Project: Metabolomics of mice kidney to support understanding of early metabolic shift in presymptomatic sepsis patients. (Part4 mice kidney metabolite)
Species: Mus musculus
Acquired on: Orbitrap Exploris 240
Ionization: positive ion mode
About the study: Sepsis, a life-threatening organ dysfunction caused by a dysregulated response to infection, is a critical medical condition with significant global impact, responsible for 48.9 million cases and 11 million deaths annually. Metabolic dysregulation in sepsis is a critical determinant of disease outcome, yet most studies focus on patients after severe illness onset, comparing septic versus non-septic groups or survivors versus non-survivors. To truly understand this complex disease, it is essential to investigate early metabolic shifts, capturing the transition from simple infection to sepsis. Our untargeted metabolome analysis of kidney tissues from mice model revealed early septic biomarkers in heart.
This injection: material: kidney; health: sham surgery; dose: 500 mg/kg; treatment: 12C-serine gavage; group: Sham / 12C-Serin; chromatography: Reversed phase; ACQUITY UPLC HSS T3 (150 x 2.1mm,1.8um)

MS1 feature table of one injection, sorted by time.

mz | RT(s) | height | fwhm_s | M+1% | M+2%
298.082 | 537 | 7.6e5 | 3 | - | -
299.062 | 537 | 4.8e5 | 4 | - | -
411.094 | 537 | 4.0e5 | 3 | - | -
181.071 | 537 | 3.0e5 | 3 | - | -
163.060 | 537 | 3.0e5 | 3 | - | -
281.051 | 537 | 1.8e5 | 3 | - | -
314.850 | 537 | 3.2e5 | 24 | - | -
310.201 | 538 | 2.3e5 | 3 | - | -
115.039 | 538 | 1.8e5 | 13 | - | -
317.115 | 539 | 5.2e5 | 3 | - | -
181.050 | 539 | 4.7e5 | 3 | - | -
698.265 | 539 | 2.7e5 | 12 | - | -
359.291 | 539 | 2.7e5 | 5 | - | -
683.294 | 539 | 2.1e5 | 11 | - | -
233.211 | 539 | 4.9e5 | 4 | - | -
207.174 | 539 | 1.8e5 | 12 | - | -
332.331 | 540 | 2.8e5 | 4 | - | -
277.237 | 541 | 3.1e5 | 3 | - | -
217.143 | 541 | 2.7e5 | 9 | - | -
399.236 | 541 | 6.5e5 | 4 | - | -
359.243 | 541 | 3.2e5 | 3 | - | -
264.873 | 542 | 2.5e5 | 24 | - | -
271.227 | 543 | 1.4e6 | 5 | 15 | -
285.242 | 543 | 8.5e5 | 4 | - | -
292.285 | 543 | 6.6e5 | 3 | - | -
275.258 | 543 | 6.6e5 | 4 | - | -
355.215 | 543 | 3.3e5 | 3 | - | -
293.209 | 543 | 2.6e5 | 3 | - | -
553.408 | 543 | 2.4e5 | 14 | - | -
288.225 | 543 | 1.7e5 | 12 | - | -
275.222 | 543 | 6.4e5 | 5 | - | -
183.174 | 543 | 2.5e5 | 5 | - | -
83.085 | 543 | 1.8e5 | 14 | - | -
677.335 | 544 | 4.3e5 | 85 | - | -
135.080 | 544 | 2.4e5 | 3 | - | -
397.237 | 544 | 6.3e5 | 6 | - | -
315.196 | 544 | 5.5e5 | 4 | - | -
199.180 | 544 | 2.0e5 | 18 | - | -
95.085 | 544 | 1.7e5 | 16 | - | -
719.492 | 545 | 8.5e5 | 3 | 38 | -
392.281 | 545 | 5.8e5 | 5 | - | -
381.299 | 545 | 4.8e5 | 16 | - | -
357.244 | 545 | 3.8e5 | 5 | - | -
727.480 | 545 | 3.3e5 | 3 | - | -
75.044 | 545 | 3.3e5 | 26 | - | -
415.248 | 545 | 3.3e5 | 5 | - | -
406.297 | 545 | 3.1e5 | 4 | - | -
375.255 | 545 | 2.6e5 | 4 | - | -
411.253 | 545 | 2.1e5 | 3 | - | -
344.228 | 545 | 1.8e5 | 15 | - | -
251.000 | 545 | 1.8e5 | 18 | - | -
659.482 | 546 | 2.0e5 | 12 | 92 | -
173.078 | 546 | 1.7e5 | 16 | - | -
749.292 | 546 | 3.6e5 | 5 | - | -
304.248 | 546 | 2.3e5 | 82 | - | -
321.167 | 547 | 5.4e5 | 4 | - | -
297.082 | 547 | 5.4e5 | 4 | - | -
833.152 | 547 | 2.6e5 | 5 | - | -
838.800 | 547 | 2.6e5 | 5 | - | -
87.084 | 547 | 2.4e5 | 20 | - | -
784.034 | 547 | 2.0e5 | 6 | - | -
74.060 | 547 | 1.9e5 | 20 | - | -
200.201 | 548 | 1.2e6 | 4 | - | -
226.951 | 548 | 2.2e5 | 18 | - | -
421.323 | 548 | 7.3e5 | 3 | - | -
363.320 | 548 | 6.1e5 | 3 | - | -
163.112 | 548 | 3.1e5 | 8 | - | -
709.733 | 548 | 2.7e5 | 5 | - | -
711.633 | 548 | 2.4e5 | 7 | - | -
745.567 | 549 | 2.4e5 | 10 | - | -
71.085 | 549 | 1.9e5 | 9 | - | -
423.242 | 550 | 6.7e5 | 4 | - | -
750.611 | 550 | 4.0e5 | 4 | - | -
467.205 | 550 | 3.2e5 | 3 | - | -
445.224 | 550 | 2.4e5 | 3 | - | -
421.223 | 550 | 1.0e6 | 4 | - | -
416.268 | 550 | 8.6e5 | 4 | - | -
319.284 | 550 | 7.8e5 | 4 | - | -
749.244 | 550 | 5.3e5 | 5 | - | -
459.179 | 551 | 8.2e5 | 3 | - | -
247.227 | 551 | 7.5e5 | 9 | - | -
783.982 | 551 | 5.0e5 | 9 | - | -
790.202 | 551 | 4.8e5 | 8 | - | -
748.930 | 551 | 4.2e5 | 14 | - | -
789.538 | 551 | 4.1e5 | 10 | - | -
698.265 | 551 | 2.4e5 | 5 | - | -
245.100 | 551 | 2.1e5 | 21 | - | -
677.841 | 551 | 1.9e5 | 4 | - | -
747.667 | 552 | 1.2e6 | 11 | - | -
712.032 | 552 | 6.2e5 | 7 | - | -
749.770 | 552 | 4.7e5 | 7 | - | -
708.686 | 552 | 3.8e5 | 5 | - | -
887.916 | 552 | 3.8e5 | 5 | - | -
748.718 | 552 | 3.4e5 | 7 | - | -
749.611 | 552 | 3.1e5 | 7 | - | -
713.332 | 552 | 3.0e5 | 5 | - | -
675.558 | 552 | 1.3e6 | 8 | - | -
291.253 | 552 | 1.3e6 | 7 | 18 | -
787.760 | 552 | 1.3e6 | 11 | - | -
709.536 | 552 | 1.2e6 | 11 | - | -
